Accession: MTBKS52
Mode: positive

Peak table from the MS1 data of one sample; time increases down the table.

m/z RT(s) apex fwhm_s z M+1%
468.438 947 1.6e1 4 - -
526.504 948 4.9e1 15 - -
622.584 948 4.8e1 5 - -
534.468 948 4.7e1 13 - -
393.203 948 3.8e1 5 - -
607.554 948 3.5e1 9 - -
354.181 948 1.9e1 2 - -
661.606 948 1.9e1 3 - -
630.560 948 4.5e1 8 - -
614.531 948 3.2e1 5 - -
686.608 948 2.0e1 5 - -
625.631 948 1.7e1 7 - -
513.495 948 1.6e1 4 - -
486.479 948 1.1e1 4 - -
616.540 949 5.0e1 19 - -
529.346 949 4.3e1 6 - -
243.879 949 3.4e1 5 - -
145.955 949 3.3e1 11 - -
103.963 949 2.2e1 12 - -
530.338 949 1.9e1 4 - -
137.970 949 1.6e1 4 - -
547.463 949 1.6e1 5 - -
140.967 949 3.1e1 6 - -
146.984 949 2.8e1 12 - -
273.161 949 2.6e1 6 - -
114.021 949 1.4e1 15 - -
140.997 950 4.7e1 4 - -
715.160 950 3.0e1 5 - -
182.189 950 1.9e1 6 - -
544.459 950 1.7e1 3 - -
634.586 950 5.1e1 5 1 64
686.623 950 2.4e1 4 - -
406.307 950 1.7e1 5 - -
551.505 951 3.9e1 6 - -
569.554 951 2.8e1 9 - -
494.444 951 2.6e1 8 - -
714.631 951 1.4e1 6 - -
596.564 951 4.8e1 8 - -
664.627 951 3.4e1 5 - -
142.992 951 2.7e1 4 - -
